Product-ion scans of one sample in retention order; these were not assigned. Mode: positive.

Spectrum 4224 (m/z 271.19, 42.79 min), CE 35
top:
215.21, 253.20
high:
157.01, 177.74, 224.96, 116.17
mid:
113.32, 160.22, 213.12, 161.09

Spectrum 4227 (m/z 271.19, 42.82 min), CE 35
top:
211.31, 230.04
high:
253.19, 242.82, 213.36, 189.07, 215.07
mid:
202.88

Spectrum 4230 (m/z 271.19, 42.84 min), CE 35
top:
135.26, 181.17
high:
242.94, 253.23
mid:
230.17, 157.12, 147.19, 165.13, 203.07, 171.21

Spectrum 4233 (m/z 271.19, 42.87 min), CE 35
top:
243.41, 230.12, 213.26, 211.17, 159.20
high:
261.76, 155.15, 165.04, 185.07, 253.27

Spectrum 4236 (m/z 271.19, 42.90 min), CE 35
top:
230.02, 253.07
high:
191.08, 225.08, 185.38, 203.10, 215.31, 153.49
mid:
135.21, 205.28

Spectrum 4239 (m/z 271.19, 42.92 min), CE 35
top:
253.27
high:
248.21
mid:
131.05, 206.37, 134.91, 206.98, 149.21, 169.48, 185.13, 224.83

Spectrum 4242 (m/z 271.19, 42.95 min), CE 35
top:
253.24
mid:
243.13, 239.11, 167.14, 184.87, 137.06, 225.28, 229.08, 215.28, 108.63

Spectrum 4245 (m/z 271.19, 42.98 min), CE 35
top:
253.13, 243.24
high:
199.12, 215.14, 134.90, 195.32
mid:
173.17, 247.63, 205.00, 239.27

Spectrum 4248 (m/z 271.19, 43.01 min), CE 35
top:
252.99, 243.16, 185.30
high:
225.05, 197.37, 239.18, 156.98, 230.06
mid:
205.00, 182.84

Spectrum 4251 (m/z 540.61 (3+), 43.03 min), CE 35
top:
736.61
mid:
491.36, 509.82, 680.03
low:
525.75, 327.05, 497.84, 523.32

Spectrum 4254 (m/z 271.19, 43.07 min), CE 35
top:
229.85, 205.07, 253.28
high:
256.16, 109.16, 215.29, 233.14, 134.82, 168.00, 165.31

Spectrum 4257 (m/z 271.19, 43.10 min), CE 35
top:
252.90, 134.95, 242.97, 225.20
high:
151.11, 244.09, 211.13, 227.13
mid:
173.17, 203.28

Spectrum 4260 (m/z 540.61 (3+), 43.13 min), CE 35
top:
736.36
high:
327.28, 522.70
mid:
483.31, 736.99, 808.44, 523.52, 509.66, 404.97, 529.39

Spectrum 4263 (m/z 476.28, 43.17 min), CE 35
top:
335.24

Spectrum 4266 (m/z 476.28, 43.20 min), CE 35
top:
335.25
low:
458.19

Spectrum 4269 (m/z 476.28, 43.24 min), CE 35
top:
335.27

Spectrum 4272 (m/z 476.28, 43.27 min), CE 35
top:
335.27

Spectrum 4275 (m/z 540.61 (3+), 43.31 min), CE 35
top:
736.46
high:
482.74
mid:
327.19, 484.87, 523.22, 441.24, 519.07, 483.44, 505.89, 491.10

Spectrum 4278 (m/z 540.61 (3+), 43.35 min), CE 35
top:
736.39
mid:
327.17, 491.40, 523.21, 482.75, 508.27, 472.09, 497.86, 518.81, 524.80

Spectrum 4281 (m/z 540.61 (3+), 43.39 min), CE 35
top:
736.52
mid:
522.75, 327.20, 523.44, 404.90, 679.90, 505.87, 442.06, 472.93, 519.95

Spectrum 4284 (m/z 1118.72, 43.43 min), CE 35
top:
1102.33, 983.16, 802.01, 1100.86, 1075.90, 1064.26
high:
786.91, 552.51, 1109.82, 1028.75

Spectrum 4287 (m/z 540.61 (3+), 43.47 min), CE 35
top:
736.30
high:
736.93, 680.00, 522.73, 523.34, 327.19, 525.77
mid:
423.05, 472.58, 467.32

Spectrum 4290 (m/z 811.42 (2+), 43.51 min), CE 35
top:
736.65
high:
680.19
mid:
737.47, 788.24, 1164.57, 666.20, 1165.60, 722.72, 681.07, 1065.48

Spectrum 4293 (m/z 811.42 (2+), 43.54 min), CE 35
top:
736.69
high:
680.12
mid:
788.19, 737.52, 1164.52, 1165.54, 722.67, 680.98, 666.53, 793.29

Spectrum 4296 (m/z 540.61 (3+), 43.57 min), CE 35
top:
736.33
mid:
327.20, 737.02, 482.89, 491.24, 405.02, 509.68, 523.38, 441.94, 497.16

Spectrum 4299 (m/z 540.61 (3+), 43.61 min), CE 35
top:
736.39
high:
327.31, 509.46
mid:
495.09, 491.36, 497.79, 511.91, 472.84, 523.30, 468.78

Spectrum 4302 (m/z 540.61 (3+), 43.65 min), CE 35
top:
736.41
mid:
531.16, 497.78, 327.33, 491.11, 473.01, 523.31, 483.70, 872.33, 522.68

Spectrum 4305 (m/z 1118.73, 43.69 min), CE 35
top:
642.50, 1059.67, 616.35, 786.31, 879.72, 944.59, 709.09, 980.80
high:
1007.17, 663.37

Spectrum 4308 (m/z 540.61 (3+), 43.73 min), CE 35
top:
736.98
high:
736.31
mid:
509.62, 523.33, 680.19, 491.41, 472.94, 482.00, 525.82, 453.55

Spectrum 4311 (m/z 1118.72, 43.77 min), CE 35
top:
792.52, 1103.06, 509.05, 976.68, 524.61
high:
471.82, 786.80, 1006.56, 740.01, 667.32

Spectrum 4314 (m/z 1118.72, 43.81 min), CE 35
top:
1087.00, 1101.61, 833.21, 786.45
high:
1075.76, 1060.53, 596.37, 1078.08, 875.41, 1068.84

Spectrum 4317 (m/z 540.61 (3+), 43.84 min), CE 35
top:
736.41
high:
523.19, 327.42
mid:
482.76, 472.45, 491.23, 361.62, 449.46, 509.39, 415.02

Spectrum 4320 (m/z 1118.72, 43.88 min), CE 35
top:
1008.77, 1077.47, 869.99, 1095.31
high:
907.21, 1082.97, 866.51, 1080.28, 1007.02, 1101.26

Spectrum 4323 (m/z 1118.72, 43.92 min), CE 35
top:
1104.75
high:
1100.65, 862.11, 812.62
mid:
1091.95, 1055.99, 607.04, 962.67, 1054.77, 732.40

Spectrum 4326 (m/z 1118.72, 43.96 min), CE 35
top:
1061.33, 1102.88, 1032.87, 1050.64
high:
982.16, 681.21, 783.18
mid:
724.97, 901.29, 873.44

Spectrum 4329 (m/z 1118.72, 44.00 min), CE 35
top:
1060.52, 1004.15, 1086.76, 1044.35, 775.13
high:
956.04, 884.60, 1100.69
mid:
605.31, 906.88

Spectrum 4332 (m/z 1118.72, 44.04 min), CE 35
top:
922.65, 760.40
high:
1020.90, 971.22, 531.62, 944.23, 792.62
mid:
1007.82, 610.25, 1049.90

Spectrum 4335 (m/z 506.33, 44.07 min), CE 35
top:
471.28, 327.05
high:
488.61
mid:
235.30, 437.76, 309.35, 421.13, 459.97, 489.51
low:
468.33

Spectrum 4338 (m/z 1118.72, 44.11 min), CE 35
top:
1020.65, 786.73, 1046.47, 962.31, 588.37, 1030.13, 989.52
high:
1088.93, 727.71, 1076.88

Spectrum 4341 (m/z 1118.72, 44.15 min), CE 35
top:
1052.25, 1100.45, 950.64, 897.13, 786.60, 571.20
high:
847.34, 1033.10, 534.57, 668.72

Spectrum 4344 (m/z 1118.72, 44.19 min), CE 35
top:
1096.70, 1023.85
high:
992.37, 833.41, 910.70, 1091.03, 610.44, 1060.01, 647.46, 600.46

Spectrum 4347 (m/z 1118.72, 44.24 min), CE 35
top:
677.91, 1083.02, 1086.53, 795.75, 655.03, 785.45
high:
923.28, 923.95, 971.45, 862.58

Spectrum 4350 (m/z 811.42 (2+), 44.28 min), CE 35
top:
737.04, 680.12
high:
736.33
mid:
788.57, 722.71, 1164.51, 666.15, 1165.54, 680.98, 1065.50

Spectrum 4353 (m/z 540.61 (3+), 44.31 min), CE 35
top:
736.41
mid:
327.20, 523.13, 497.48, 472.79, 680.03, 357.97, 509.86, 491.28, 404.99

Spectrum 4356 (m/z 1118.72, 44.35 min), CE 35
top:
1100.53, 503.37
high:
859.66, 638.14, 657.24, 863.27, 982.71
mid:
531.42, 518.03, 1072.67

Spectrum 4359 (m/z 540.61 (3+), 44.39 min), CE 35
top:
736.36
high:
327.16
mid:
481.83, 491.40, 525.21, 531.11, 737.06, 473.03, 523.45, 482.96

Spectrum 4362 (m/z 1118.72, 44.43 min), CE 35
top:
509.09, 941.52, 1027.31
high:
877.77, 806.10, 1025.66, 1086.31, 1007.71
mid:
666.62, 1017.69

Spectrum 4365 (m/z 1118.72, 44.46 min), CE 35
top:
1068.77, 1100.91, 814.85
high:
1033.40, 1019.97, 1080.66, 989.37
mid:
616.02, 1060.63, 982.72

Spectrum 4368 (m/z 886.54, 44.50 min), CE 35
top:
856.56, 858.59, 868.54
high:
857.69
mid:
859.58, 869.53, 840.57, 828.54, 745.45, 801.56

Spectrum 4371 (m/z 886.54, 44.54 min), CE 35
top:
856.56, 858.58, 868.54
mid:
857.58, 859.59, 869.56, 840.56, 828.56, 745.53, 801.50

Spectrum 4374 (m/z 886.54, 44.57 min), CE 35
top:
856.57, 858.60, 868.53
high:
857.64
mid:
859.67, 869.64, 840.50, 828.54, 745.49
low:
842.60

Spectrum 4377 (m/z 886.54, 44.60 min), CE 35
top:
856.56, 858.59, 868.56
high:
857.59
mid:
859.62, 869.57, 840.49, 828.54, 801.50
low:
745.49

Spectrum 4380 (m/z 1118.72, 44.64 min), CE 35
top:
1060.44, 602.83, 1100.69, 765.47, 1003.32, 944.70, 793.62, 821.47
high:
491.44, 1025.79

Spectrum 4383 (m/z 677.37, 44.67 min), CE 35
top:
515.37
mid:
516.41, 365.19

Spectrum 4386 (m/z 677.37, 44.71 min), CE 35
top:
515.36
mid:
516.43, 365.15

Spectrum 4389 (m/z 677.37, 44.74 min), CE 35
top:
515.34
mid:
516.35, 365.13

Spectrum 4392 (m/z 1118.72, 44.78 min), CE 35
top:
882.03, 1101.74
high:
867.01, 811.54, 1015.40, 1087.10, 1089.80, 1100.39, 1073.18, 732.46

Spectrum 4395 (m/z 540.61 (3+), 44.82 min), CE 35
top:
736.42
high:
454.26
mid:
327.21, 523.44, 522.55, 204.18, 508.95, 453.29, 281.19, 494.84

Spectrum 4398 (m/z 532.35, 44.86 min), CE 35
top:
497.25
high:
353.23
mid:
514.52, 335.36, 472.89, 515.22, 243.38, 473.56, 348.37, 261.04

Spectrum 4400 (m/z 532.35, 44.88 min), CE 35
top:
353.28, 497.30
mid:
514.70, 513.69, 473.20, 335.27, 282.97, 261.44, 447.43, 472.25

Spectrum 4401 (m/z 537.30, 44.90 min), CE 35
top:
203.13, 259.19, 375.26
high:
185.12
mid:
481.25, 519.32, 429.29

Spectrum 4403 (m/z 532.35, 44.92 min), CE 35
top:
497.34, 353.19
high:
473.05
mid:
514.76, 479.40, 434.37, 181.04, 343.19, 335.31, 196.31

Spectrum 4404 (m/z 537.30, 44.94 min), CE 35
top:
203.15, 375.32, 259.18
mid:
185.08, 481.39, 519.40, 429.33, 376.24, 357.27

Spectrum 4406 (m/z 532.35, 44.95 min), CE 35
top:
497.05
high:
353.32, 515.42
mid:
487.41, 243.26, 282.79, 473.57, 261.41, 500.35, 514.55

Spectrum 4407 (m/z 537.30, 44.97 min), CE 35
top:
203.13, 259.15, 375.35
mid:
185.10, 429.33, 519.28, 481.37
low:
357.25

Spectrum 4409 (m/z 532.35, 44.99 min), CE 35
top:
497.05
high:
515.32, 353.39, 473.27, 514.46
mid:
369.23, 478.94, 452.32, 335.12, 400.34

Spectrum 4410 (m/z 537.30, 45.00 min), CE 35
top:
203.14, 259.06, 375.27
high:
185.12
mid:
429.29, 481.31, 357.30, 519.33
low:
376.42

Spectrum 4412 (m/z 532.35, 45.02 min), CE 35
top:
497.28
high:
353.42
mid:
349.69, 515.15, 335.41, 503.52, 523.87, 488.83, 473.40, 474.40

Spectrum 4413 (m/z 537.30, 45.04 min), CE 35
top:
203.13
high:
375.31, 259.08
mid:
185.11, 481.45, 519.18, 429.31, 376.32
low:
357.20

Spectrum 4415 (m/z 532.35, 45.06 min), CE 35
top:
497.27
high:
353.21
mid:
243.31, 515.22, 473.46, 514.29, 335.18, 370.89, 472.38, 364.37

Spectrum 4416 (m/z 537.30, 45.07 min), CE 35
top:
259.13, 203.05, 375.22
high:
185.04
mid:
357.34, 481.41, 519.17, 429.20, 205.10, 376.50

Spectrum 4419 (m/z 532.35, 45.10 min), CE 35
top:
497.36
high:
353.33
mid:
417.28, 515.01, 352.38, 514.20, 487.59, 488.42, 472.54, 473.30

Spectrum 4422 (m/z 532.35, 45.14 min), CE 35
top:
497.39, 353.32
high:
514.38, 261.39
mid:
471.87, 524.46, 473.44, 179.12, 334.95, 515.31

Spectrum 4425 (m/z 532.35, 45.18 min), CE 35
top:
353.20
high:
497.29
mid:
514.56, 395.23, 317.24, 445.12, 490.48, 522.52, 369.30, 464.03

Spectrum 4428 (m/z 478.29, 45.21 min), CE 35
top:
337.29

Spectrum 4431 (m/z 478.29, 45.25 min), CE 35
top:
337.27

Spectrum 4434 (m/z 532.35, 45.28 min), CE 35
top:
353.28
high:
497.04
mid:
515.00, 261.26, 473.21, 243.39, 335.26, 514.15, 490.32, 369.41

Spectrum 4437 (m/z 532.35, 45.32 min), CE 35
top:
353.26
high:
497.13
mid:
335.36, 514.56, 243.26, 261.19, 515.22
low:
405.32, 413.47

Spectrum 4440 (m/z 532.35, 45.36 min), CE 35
top:
353.21
high:
497.30, 514.37
mid:
515.22, 261.21, 243.26, 473.41, 369.35
low:
335.49

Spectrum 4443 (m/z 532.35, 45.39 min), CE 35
top:
353.18
high:
497.36, 405.16, 514.44
mid:
261.16, 515.18, 423.13, 490.30, 504.29, 473.24

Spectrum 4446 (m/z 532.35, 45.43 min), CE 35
top:
353.15, 514.44
high:
497.04
mid:
369.46, 423.23, 473.33, 405.15, 463.79, 472.26, 321.11

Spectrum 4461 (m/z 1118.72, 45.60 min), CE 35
top:
971.43, 430.42
high:
455.12, 796.68, 1020.73, 1073.15, 1049.78, 571.18, 664.43, 546.25

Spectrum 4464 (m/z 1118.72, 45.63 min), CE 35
top:
1086.67
high:
818.81, 1059.82, 643.44, 793.62, 892.10, 739.53, 634.66, 474.19, 815.86

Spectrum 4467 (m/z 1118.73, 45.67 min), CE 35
top:
811.71, 491.60, 1102.59
high:
1101.09, 1061.54, 700.57, 1091.55, 1042.22, 902.75, 558.43

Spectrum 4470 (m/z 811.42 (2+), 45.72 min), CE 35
top:
736.67
high:
680.11
mid:
737.46, 788.17, 722.77, 1164.52, 1165.55, 666.17, 680.93, 793.30

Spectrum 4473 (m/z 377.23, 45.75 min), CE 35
top:
308.99
high:
308.07
mid:
293.18
low:
345.28

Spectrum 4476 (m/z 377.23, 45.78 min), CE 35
top:
309.00
high:
308.08
mid:
293.25
low:
345.18

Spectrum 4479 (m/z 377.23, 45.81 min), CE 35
top:
308.97
high:
308.04
mid:
293.13

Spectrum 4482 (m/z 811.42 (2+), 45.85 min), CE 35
top:
736.68
high:
680.51, 737.48
mid:
679.82, 788.23, 1165.55, 666.15, 722.71, 1164.51, 793.24

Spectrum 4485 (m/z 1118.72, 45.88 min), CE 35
top:
1100.38, 934.17
high:
975.06, 811.54, 831.40, 1033.27, 1050.57
mid:
1077.44, 1101.81, 746.49

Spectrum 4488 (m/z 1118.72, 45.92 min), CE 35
top:
1093.13
high:
1087.12, 1100.54, 961.64, 1060.23, 1034.18, 1082.43, 1050.71, 473.41, 1046.58

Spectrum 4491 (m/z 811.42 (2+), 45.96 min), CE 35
top:
736.69
high:
680.14
mid:
788.24, 737.54, 666.14, 722.69, 1165.54, 1164.49, 680.99, 794.09

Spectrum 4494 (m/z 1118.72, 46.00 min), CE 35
top:
1100.23, 1021.56
high:
1004.48, 971.53, 916.45, 724.64, 969.57, 1002.56, 641.65
mid:
1060.77

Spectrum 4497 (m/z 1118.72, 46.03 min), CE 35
top:
1004.30, 825.28, 1102.84, 1099.21, 1008.41, 1100.14
high:
848.11, 810.71, 666.45, 956.47

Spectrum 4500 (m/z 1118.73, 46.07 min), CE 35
top:
1100.49, 1089.34, 1082.10, 1091.53, 974.90
high:
635.20, 992.47, 1080.04, 1097.51, 1018.34

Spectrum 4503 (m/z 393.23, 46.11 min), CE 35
top:
219.05, 305.20, 345.21
high:
221.12, 361.30, 347.27, 375.21, 333.29
mid:
307.13, 263.14

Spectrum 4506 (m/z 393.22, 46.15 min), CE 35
top:
219.08, 305.20, 345.18, 361.30
high:
221.13, 347.25, 375.26
mid:
333.25, 263.17, 235.19

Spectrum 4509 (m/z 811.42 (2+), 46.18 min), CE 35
top:
736.66
high:
680.10
mid:
788.15, 737.51, 1164.51, 722.65, 666.11, 1165.52, 681.02, 793.25

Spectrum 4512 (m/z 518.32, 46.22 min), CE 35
top:
184.05, 500.34

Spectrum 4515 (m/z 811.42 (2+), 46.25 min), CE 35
top:
736.69
high:
680.16
mid:
737.51, 788.22, 1164.51, 1165.57, 666.14, 723.12, 681.05, 1065.50

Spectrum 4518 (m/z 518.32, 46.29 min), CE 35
top:
184.07
high:
500.34

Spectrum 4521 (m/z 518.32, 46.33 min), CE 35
top:
184.05
high:
500.31

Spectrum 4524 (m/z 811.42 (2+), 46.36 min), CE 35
top:
736.64
high:
680.14
mid:
788.15, 1164.54, 737.50, 722.69, 1165.56, 793.65, 666.55, 681.07

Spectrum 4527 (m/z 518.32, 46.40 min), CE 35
top:
184.06
high:
500.38

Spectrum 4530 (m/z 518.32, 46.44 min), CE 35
top:
184.04, 500.32

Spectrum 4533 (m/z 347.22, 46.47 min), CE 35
top:
278.15
high:
261.22, 263.16
mid:
233.25, 315.21, 247.24, 135.12, 279.12, 219.21, 329.16

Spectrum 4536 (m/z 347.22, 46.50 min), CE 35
top:
278.10
high:
261.15
mid:
263.14, 315.19, 219.16, 247.14, 135.07, 233.09
low:
205.20, 278.90

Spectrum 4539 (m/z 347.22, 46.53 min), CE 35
top:
278.14
high:
263.20, 261.24
mid:
247.25, 233.11, 315.23, 219.17, 329.27
low:
135.11, 205.18

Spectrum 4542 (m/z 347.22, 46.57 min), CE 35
top:
278.09, 261.22
mid:
263.22, 329.28, 315.20, 247.14, 233.09, 149.21, 317.30, 205.08

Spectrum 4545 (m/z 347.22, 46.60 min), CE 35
top:
278.16, 261.17
high:
263.16
mid:
315.11, 317.26, 235.16, 247.19, 233.08, 219.04
low:
205.27

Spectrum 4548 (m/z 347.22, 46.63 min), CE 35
top:
278.08, 261.18
high:
317.26
mid:
219.15, 263.03, 329.12, 278.92, 315.18, 233.23, 289.20

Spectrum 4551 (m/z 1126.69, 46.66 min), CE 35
top:
1067.68, 1068.63
mid:
1108.64, 1107.70, 1066.89, 996.63, 997.58

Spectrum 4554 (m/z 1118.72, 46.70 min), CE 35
top:
767.14
high:
1050.46, 1118.93, 467.96, 860.11, 507.42, 820.52, 1021.37, 1079.81, 1032.62

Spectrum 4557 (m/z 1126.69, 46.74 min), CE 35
top:
1067.69, 1068.64
high:
1108.66, 1107.63
mid:
1066.90, 996.70, 997.71
low:
1097.63

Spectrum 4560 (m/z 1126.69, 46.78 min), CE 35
top:
1067.66, 1068.63
mid:
1107.60, 1108.63, 1066.58, 996.66
low:
997.63

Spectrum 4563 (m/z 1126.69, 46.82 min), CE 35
top:
1068.63, 1067.63
high:
1108.73
mid:
1107.67, 1066.79, 997.62, 996.64
low:
1098.73, 1040.71

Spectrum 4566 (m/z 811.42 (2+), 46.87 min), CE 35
top:
736.73
high:
680.50
mid:
737.52, 679.86, 788.30, 1165.56, 666.23, 722.82, 1164.51, 793.24

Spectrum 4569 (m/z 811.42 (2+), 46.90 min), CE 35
top:
736.73
high:
680.25, 737.50
mid:
788.33, 1165.54, 722.77, 666.28, 681.04, 1164.50, 1066.51

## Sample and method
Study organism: Jatropha curcas
Instrument: LTQ-FT (Thermo Fisher Scientific)
Run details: isolate: KDRI2022_MSR1_SSP003; tissue: leaf; organism: Jatropha curcas
Title: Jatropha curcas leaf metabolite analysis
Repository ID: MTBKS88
